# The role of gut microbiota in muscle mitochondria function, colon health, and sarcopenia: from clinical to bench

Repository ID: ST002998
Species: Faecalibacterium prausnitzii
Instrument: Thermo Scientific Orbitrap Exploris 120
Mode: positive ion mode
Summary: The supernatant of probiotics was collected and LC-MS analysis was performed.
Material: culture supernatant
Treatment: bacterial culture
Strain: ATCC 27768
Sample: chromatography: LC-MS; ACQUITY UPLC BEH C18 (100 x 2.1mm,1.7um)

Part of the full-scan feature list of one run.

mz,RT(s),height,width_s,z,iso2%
937.5,207,1.2e6,5,-,-
837.9,207,1.2e6,5,-,-
966.5,207,1.1e6,3,-,-
796.9,207,1.1e6,6,-,-
84.6,207,1.0e6,2,-,-
694.0,207,9.9e5,3,-,-
949.5,207,9.4e5,4,-,-
797.4,207,8.5e5,6,-,-
920.0,207,8.4e5,5,-,-
978.5,207,8.1e5,4,-,-
729.4,207,8.0e5,3,-,-
1002.0,207,7.6e5,4,-,-
852.5,207,7.0e5,3,-,-
705.0,207,6.9e5,5,-,-
800.0,207,6.9e5,6,-,-
78.1,207,5.5e5,5,-,-
932.0,207,3.2e5,5,-,-
650.5,207,2.3e6,4,-,-
580.0,207,1.9e6,6,-,-
732.5,207,1.9e6,5,-,-
814.5,207,1.8e6,4,-,-
826.5,207,1.0e6,5,-,-
504.0,207,7.3e5,3,-,-
972.9,207,5.8e5,5,-,-
685.1,207,5.0e5,5,-,-
226.1,208,3.1e6,9,-,-
820.1,208,3.0e6,3,1,-
154.1,208,2.5e6,3,-,-
597.5,208,2.3e6,5,-,-
773.5,208,1.8e6,5,-,-
638.5,208,1.8e6,5,-,-
902.1,208,1.5e6,4,-,-
744.5,208,1.3e6,5,-,-
145.0,208,1.2e6,8,-,-
391.0,208,1.0e6,7,-,-
984.1,208,1.0e6,3,-,-
785.5,208,9.9e5,5,-,-
662.5,208,9.9e5,5,-,-
136.0,208,9.6e5,4,-,-
668.0,208,9.0e5,2,-,-
908.5,208,8.2e5,5,-,-
750.0,208,6.2e5,3,-,-
233.1,208,4.8e5,3,-,-
704.0,209,2.3e6,5,-,-
387.1,209,2.2e6,3,-,-
808.9,209,2.0e6,7,-,-
556.5,209,1.9e6,4,-,-
551.1,209,1.8e6,2,-,-
268.0,209,1.7e6,3,-,-
286.0,209,1.7e6,2,-,-
469.1,209,1.6e6,2,-,-
775.4,209,1.5e6,5,-,-
74.1,209,1.5e6,9,-,-
703.5,209,1.2e6,5,-,-
580.4,209,1.2e6,4,-,-
764.4,209,1.2e6,9,-,-
473.0,209,1.2e6,7,-,-
890.9,209,1.1e6,6,-,-
539.5,209,1.1e6,4,-,-
639.0,209,1.0e6,3,-,-
465.2,209,9.1e5,2,-,-
715.0,209,8.5e5,6,-,-
487.1,209,8.4e5,6,-,-
633.0,209,7.1e5,3,-,-
715.5,209,7.1e5,3,-,-
764.9,209,6.9e5,3,-,-
753.4,209,6.6e5,6,-,-
633.4,209,5.9e5,2,-,-
661.0,209,5.0e5,3,-,-
879.9,209,4.5e5,3,-,-
497.0,209,2.2e6,8,-,-
240.1,209,2.1e6,3,-,-
218.1,209,1.6e6,2,-,-
579.0,209,1.3e6,5,-,-
544.3,209,6.3e5,3,-,-
566.2,209,6.1e5,2,-,-
1115.6,209,6.0e5,9,-,-
1105.1,209,5.3e5,3,-,-
727.4,209,2.9e5,3,-,-
372.2,210,1.9e6,3,-,-
333.0,210,1.9e6,6,-,-
266.1,210,1.8e6,2,-,-
394.2,210,1.8e6,2,-,-
398.9,210,1.6e6,5,-,-
480.9,210,1.6e6,4,-,-
250.1,210,1.4e6,3,-,-
102.1,210,1.2e6,9,-,-
177.0,210,1.2e6,2,-,-
316.9,210,1.2e6,4,-,-
386.2,210,1.0e6,2,-,-
416.1,210,1.0e6,3,-,-
1104.6,210,7.2e5,5,-,-
237.0,210,6.0e5,2,-,-
593.3,210,5.6e5,3,-,-
468.2,210,5.0e5,2,-,-
259.0,210,4.3e5,3,-,-
780.3,210,3.7e5,3,-,-
504.9,210,3.0e5,3,-,-
125.0,211,3.4e6,2,-,-
250.9,211,2.5e6,5,-,-
304.2,211,2.1e6,4,-,-
200.1,211,1.9e6,3,-,-
252.1,211,1.8e6,5,-,-
474.3,211,8.0e5,3,-,-
219.1,211,7.5e5,3,-,-
402.1,211,7.0e5,2,-,-
747.4,211,6.4e5,10,-,-
571.3,211,6.3e5,4,1,-
758.3,211,6.3e5,3,-,-
356.1,211,4.7e5,3,-,-
310.0,211,4.4e5,3,-,-
575.3,211,2.7e5,3,-,-
265.1,211,1.8e6,6,-,-
536.3,211,1.8e6,3,1,-
220.1,211,1.7e6,2,-,-
358.2,211,1.6e6,3,-,-
380.1,211,1.2e6,3,-,-
558.2,211,8.8e5,3,-,-
974.9,211,6.5e5,3,-,-
975.5,211,5.3e5,3,-,-
168.9,211,3.4e5,3,-,-
722.4,211,2.3e5,3,-,-
514.3,212,3.4e6,6,1,-
712.3,212,1.6e6,3,1,14
198.1,212,1.6e6,5,-,-
296.2,212,1.4e6,3,-,-
203.1,212,1.1e6,4,-,-
772.4,212,8.0e5,3,-,-
1074.5,212,5.8e5,5,-,-
964.5,212,5.5e5,3,-,-
953.5,212,4.8e5,4,-,-
525.2,212,4.5e5,3,-,-
336.2,212,3.9e5,3,-,-
74.3,212,3.7e5,3,-,-
376.2,212,3.6e5,15,-,-
953.0,212,3.5e5,3,-,-
648.3,212,3.3e5,7,-,-
677.4,212,3.1e5,3,-,-
1088.5,212,2.8e5,5,-,-
707.3,212,2.5e5,3,-,-
547.2,212,2.1e5,3,-,-
197.1,213,3.1e6,4,-,-
243.1,213,3.0e6,4,-,-
417.1,213,2.9e6,3,1,-
463.3,213,2.5e6,3,-,-
1052.5,213,1.8e6,3,1,-
249.1,213,1.8e6,3,-,-
354.2,213,1.7e6,3,-,-
340.1,213,1.0e6,4,-,-
537.8,213,9.8e5,4,-,-
638.4,213,7.5e5,3,-,-
659.3,213,7.4e5,5,1,-
393.2,213,7.2e5,3,-,-
971.5,213,7.1e5,3,-,-
439.1,213,6.4e5,3,-,-
300.2,213,5.8e5,3,-,-
650.8,213,4.5e5,3,-,-
861.4,213,3.6e5,3,-,-
644.3,213,3.1e5,5,-,-
336.1,213,2.4e5,3,-,-
76.7,213,2.3e5,3,-,-
739.4,213,2.1e5,3,-,-
100.1,213,1.9e5,3,-,-
204.1,213,2.5e6,3,-,-
175.1,213,2.5e6,4,-,-
288.2,213,1.6e6,4,-,-
352.2,213,9.1e5,4,-,-
971.0,213,8.1e5,4,1,-
291.1,213,5.2e5,5,-,-
643.8,213,4.2e5,3,-,-
114.5,213,3.8e5,3,-,-
725.4,213,3.4e5,3,-,-
112.1,213,3.0e5,3,-,-
810.9,213,2.3e5,8,-,-
520.2,213,2.3e5,6,-,-
654.8,213,2.2e5,5,-,-
338.1,213,1.9e5,4,-,-
292.2,214,3.2e6,5,1,19
1066.1,214,3.2e6,4,1,-
1065.6,214,2.7e6,4,1,-
858.9,214,2.4e6,3,1,-
1055.1,214,2.3e6,3,1,-
430.2,214,2.2e6,3,-,-
1054.6,214,1.7e6,3,1,-
1044.1,214,1.5e6,3,-,-
144.1,214,1.3e6,3,-,-
1076.6,214,1.2e6,5,-,-
1077.1,214,1.2e6,5,1,-
359.2,214,1.0e6,3,-,-
662.3,214,9.9e5,5,1,-
549.2,214,8.6e5,3,-,-
497.3,214,8.1e5,9,-,-
269.1,214,6.7e5,5,-,-
538.3,214,6.2e5,5,-,-
236.1,214,5.5e5,4,-,-
527.2,214,5.0e5,7,-,-
869.9,214,4.5e5,3,-,-
388.2,214,4.1e5,7,-,-
223.1,214,4.0e5,3,-,-
1087.5,214,4.0e5,5,-,-
982.5,214,4.0e5,4,-,-
1088.0,214,3.7e5,5,-,-
521.3,214,3.2e5,6,-,-
788.4,214,2.9e5,3,-,-
1078.5,214,2.4e5,5,-,-
470.2,214,2.0e5,4,-,-
826.0,215,2.8e6,4,1,-
826.5,215,2.6e6,3,1,-
583.3,215,2.5e6,3,1,-
859.4,215,1.9e6,3,-,-
314.1,215,1.3e6,6,-,-
551.3,215,1.1e6,3,-,-
254.1,215,1.0e6,13,-,-
1043.6,215,8.2e5,4,1,-
460.2,215,7.2e5,4,-,-
855.9,215,6.9e5,3,-,-
214.1,215,6.0e5,3,-,-
174.1,215,4.7e5,10,-,-
241.1,215,4.6e5,3,-,-
821.4,215,4.1e5,6,-,-
545.3,215,3.7e5,7,1,-
482.3,215,3.6e5,13,-,-
323.1,215,3.1e5,4,-,-
957.5,215,3.0e5,5,-,-
626.3,215,3.1e6,6,1,-
656.4,215,1.6e6,4,-,-
370.2,215,1.1e6,6,-,-
886.5,215,1.1e6,3,-,-
818.9,215,1.0e6,4,-,-
519.3,215,6.1e5,5,-,-
686.4,215,5.5e5,5,-,-
443.8,215,5.5e5,3,-,-
796.4,215,5.3e5,3,-,-
897.5,215,5.1e5,4,-,-
500.2,215,4.0e5,9,-,-
907.8,215,3.9e5,3,-,-
335.1,215,2.8e5,4,-,-
551.8,215,2.5e5,7,-,-
588.3,216,2.8e6,5,1,-
278.2,216,2.6e6,3,-,-
196.1,216,2.4e6,3,-,-
361.2,216,2.4e6,3,-,-
780.5,216,2.2e6,4,1,12
900.5,216,1.6e6,4,1,-
759.4,216,1.5e6,3,1,-
210.0,216,1.3e6,3,-,-
301.1,216,1.3e6,3,-,-
149.0,216,1.3e6,3,-,-
818.4,216,1.0e6,3,1,-
468.3,216,1.0e6,5,-,-
900.8,216,9.8e5,3,-,-
697.3,216,9.6e5,3,-,-
567.3,216,9.4e5,3,1,-
553.3,216,7.8e5,3,-,-
632.3,216,7.3e5,5,-,-
914.9,216,7.3e5,4,-,-
807.9,216,6.9e5,3,-,-
75.0,216,6.9e5,3,-,-
914.4,216,6.8e5,3,1,-
235.1,216,6.7e5,6,-,-
898.5,216,6.6e5,4,-,-
807.4,216,5.9e5,5,1,-
993.5,216,5.9e5,3,1,-
357.1,216,5.3e5,3,-,-
666.3,216,5.0e5,5,-,-
511.2,216,4.4e5,3,-,-
898.0,216,4.2e5,6,-,-
383.2,216,4.1e5,3,-,-
535.2,216,4.1e5,5,-,-
543.3,216,3.9e5,5,-,-
1003.5,216,3.7e5,3,-,-
444.3,216,3.6e5,3,-,-
453.2,216,3.6e5,7,-,-
1151.1,216,3.2e5,5,-,-
577.3,216,3.1e5,5,-,-
682.4,216,3.1e5,7,-,-
1116.1,216,3.1e5,7,-,-
908.4,216,2.9e5,7,-,-
471.2,216,2.8e5,4,-,-
224.2,216,2.5e5,5,-,-
540.3,216,2.1e5,7,-,-
903.9,217,1.6e6,5,1,-
893.1,217,1.6e6,5,1,-
903.4,217,1.6e6,4,1,20
311.1,217,1.5e6,3,-,-
893.5,217,1.4e6,5,-,-
438.2,217,1.2e6,3,-,-
892.4,217,1.0e6,5,-,-
769.4,217,8.9e5,3,1,-
892.9,217,8.5e5,6,1,-
1107.0,217,7.6e5,3,-,-
992.0,217,7.5e5,4,-,-
886.1,217,6.8e5,7,-,-
991.5,217,6.0e5,3,1,-
900.1,217,5.8e5,4,1,-
433.2,217,4.7e5,5,-,-
1003.0,217,4.6e5,3,-,-
302.1,217,4.4e5,5,-,-
1106.5,217,4.4e5,3,-,-
322.2,217,4.4e5,5,-,-
898.1,217,4.2e5,3,-,-
329.2,217,3.9e5,5,-,-
509.2,217,3.9e5,6,-,-
309.1,217,3.8e5,5,-,-
1002.5,217,3.7e5,5,-,-
705.4,217,3.6e5,6,-,-
1150.6,217,2.9e5,5,-,-
171.1,217,2.7e5,9,-,-
1014.5,217,2.1e5,4,-,-
220.1,217,2.1e6,3,-,-
252.1,217,1.9e6,3,-,-
674.3,217,1.7e6,3,1,-
362.2,217,1.6e6,4,-,-
547.3,217,1.6e6,3,1,-
1085.0,217,1.5e6,5,1,-
416.2,217,1.4e6,3,-,-
456.3,217,1.2e6,8,-,-
700.3,217,1.1e6,5,-,-
696.3,217,1.1e6,3,-,-
1084.5,217,1.0e6,5,1,-
242.1,217,1.0e6,4,-,-
1096.0,217,1.0e6,4,1,-
803.9,217,9.5e5,3,1,-
741.4,217,8.6e5,3,-,-
885.5,217,8.1e5,5,-,-
715.3,217,7.8e5,2,-,-
306.1,217,7.7e5,5,-,-
1095.5,217,7.4e5,4,1,-
83.8,217,6.6e5,3,-,-
763.4,217,5.9e5,3,-,-
1107.5,217,5.5e5,4,-,-
380.1,217,5.4e5,4,-,-
764.4,217,4.8e5,7,-,-
192.1,217,4.2e5,8,-,-
623.3,217,3.5e5,5,-,-
364.2,217,1.9e5,4,-,-
358.2,218,3.4e6,4,-,-
429.2,218,2.9e6,3,-,-
451.2,218,2.5e6,3,1,-
723.7,218,2.3e6,5,1,-
310.2,218,1.6e6,4,-,-
636.3,218,1.5e6,2,-,-
723.4,218,1.4e6,5,1,-
724.0,218,1.4e6,4,1,-
496.8,218,1.3e6,3,-,-
450.3,218,1.2e6,5,-,-
892.8,218,1.2e6,5,1,-
885.8,218,1.2e6,4,-,-
459.2,218,9.3e5,6,-,-
804.4,218,9.1e5,3,-,-
799.4,218,8.8e5,5,1,-
814.9,218,6.3e5,4,1,-
724.7,218,5.7e5,5,-,-
793.4,218,5.6e5,3,-,-
481.2,218,4.2e5,7,-,-
878.8,218,3.4e5,3,-,-
740.9,218,3.2e5,6,-,-
325.1,218,3.1e5,3,-,-
505.2,218,3.0e5,5,-,-
355.2,218,3.0e5,7,-,-
1105.1,218,2.8e5,11,-,-
408.2,218,2.4e5,15,-,-
216.1,219,2.8e6,5,-,-
787.4,219,1.8e6,3,1,-
317.2,219,1.5e6,6,-,-
421.2,219,1.1e6,3,-,-
635.3,219,1.0e6,3,-,-
244.6,219,1.0e6,3,-,-
637.3,219,1.0e6,3,-,-
809.4,219,6.7e5,5,1,-
657.3,219,6.3e5,7,1,-
297.1,219,5.2e5,5,-,-
528.3,219,4.5e5,5,-,-
812.4,219,4.5e5,5,-,-
312.2,219,3.8e5,7,-,-
811.4,219,2.6e5,7,-,-
531.3,219,2.6e5,5,-,-
225.1,219,2.4e5,3,-,-
879.4,219,2.2e5,6,-,-
671.3,219,1.9e5,3,-,-
488.3,219,2.1e6,4,-,-
315.2,219,1.6e6,7,-,-
288.2,219,1.5e6,6,-,-
776.9,219,1.5e6,2,-,-
549.3,219,1.3e6,3,-,-
335.2,219,1.0e6,3,-,-
798.9,219,1.0e6,3,-,-
787.9,219,9.8e5,3,1,-
798.4,219,9.5e5,4,-,-
499.2,219,8.5e5,3,-,-
802.4,219,7.6e5,3,1,-
909.4,219,7.4e5,3,1,-
506.3,219,6.2e5,5,1,-
736.4,219,5.8e5,4,-,-
326.2,219,5.2e5,7,-,-
273.1,219,5.1e5,7,-,-
735.9,219,4.7e5,3,-,-
725.4,219,4.2e5,3,-,-
685.4,219,4.0e5,9,-,-
366.7,219,3.9e5,4,-,-
